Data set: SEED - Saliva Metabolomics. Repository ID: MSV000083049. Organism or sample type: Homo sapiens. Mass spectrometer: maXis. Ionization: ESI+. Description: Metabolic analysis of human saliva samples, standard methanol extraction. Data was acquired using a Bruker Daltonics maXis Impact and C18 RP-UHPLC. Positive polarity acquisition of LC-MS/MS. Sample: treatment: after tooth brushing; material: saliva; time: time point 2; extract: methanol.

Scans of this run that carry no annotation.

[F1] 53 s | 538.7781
mz,intensity
70.066,22
126.056,7
127.087,99
128.091,10
129.103,20
147.077,10
155.082,100
156.085,10
195.113,8
226.119,36
244.130,41
252.135,14
283.141,16
340.163,16
413.215,7
454.208,7
461.741,22
462.242,14

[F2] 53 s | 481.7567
mz,intensity
70.066,23
126.056,12
127.087,100
128.091,13
129.102,33
147.076,15
155.082,99
186.125,17
198.125,11
226.119,29
244.130,48
283.140,17
340.164,13
353.194,11
371.203,11
372.221,10
404.720,16
468.256,31

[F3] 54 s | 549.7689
mz,intensity
70.066,13
127.087,100
130.051,6
147.078,17
155.082,79
226.121,5
227.105,5
244.129,46
252.134,10
301.153,6
398.207,8
424.205,8
472.735,16
473.238,7
477.232,8
521.255,5
545.247,6
549.768,48

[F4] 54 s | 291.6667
mz,intensity
70.066,36
84.081,15
116.071,12
120.081,8
127.088,8
129.103,100
130.090,3
130.104,6
139.087,3
141.102,3
155.083,5
157.098,42
169.096,10
185.094,2
186.124,54
187.125,3
244.165,5
283.176,12

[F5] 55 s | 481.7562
mz,intensity
70.066,26
115.087,12
127.087,100
129.103,36
138.056,12
155.082,92
186.124,21
198.124,11
226.119,45
244.129,51
283.140,17
340.164,11
353.192,11
356.194,11
404.717,17
405.219,11
468.258,37
469.259,11

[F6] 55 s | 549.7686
mz,intensity
70.066,18
126.055,9
127.087,100
147.078,19
155.082,76
156.087,11
195.114,5
226.121,7
227.101,7
244.130,35
245.134,7
252.135,12
398.201,8
424.204,7
472.735,20
473.233,16
477.238,6
549.766,63

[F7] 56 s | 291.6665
mz,intensity
70.067,43
84.081,23
116.072,9
120.081,15
126.055,2
127.087,8
129.103,100
130.106,6
139.089,5
155.082,10
157.098,22
165.103,2
169.096,3
172.109,5
186.124,44
187.126,5
204.133,4
283.177,12

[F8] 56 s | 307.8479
mz,intensity
70.067,15
84.081,11
112.088,9
119.049,9
129.103,22
130.051,11
136.076,13
147.077,18
152.071,16
169.100,17
185.103,22
211.119,100
213.124,23
227.105,10
228.147,33
244.130,32
271.188,18
299.182,16

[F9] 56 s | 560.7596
mz,intensity
127.087,11
155.083,8
358.146,7
380.659,11
436.192,13
448.205,7
462.208,7
463.204,6
496.727,8
497.233,6
538.246,8
538.752,7
549.239,10
549.741,7
552.249,12
557.754,18
558.251,13
560.758,100

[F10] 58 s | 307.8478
mz,intensity
70.066,24
84.047,4
115.086,5
129.102,19
130.051,9
147.077,22
152.070,8
169.100,6
185.105,11
186.123,8
211.120,100
212.118,6
213.124,11
227.102,6
228.146,36
244.130,21
271.189,18
299.185,12

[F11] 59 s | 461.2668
mz,intensity
70.066,24
129.102,27
147.078,61
173.094,33
195.113,19
211.119,46
228.146,26
244.130,100
248.101,23
252.135,25
269.156,25
270.144,42
290.122,45
347.142,22
365.158,33
380.229,25
420.185,26
445.180,59

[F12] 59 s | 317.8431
mz,intensity
70.066,100
112.087,74
115.088,69
140.084,27
157.100,23
172.108,18
184.108,17
185.093,19
195.113,45
197.105,80
202.121,25
214.131,25
227.108,43
243.158,18
244.136,17
254.123,27
271.152,65
306.173,21
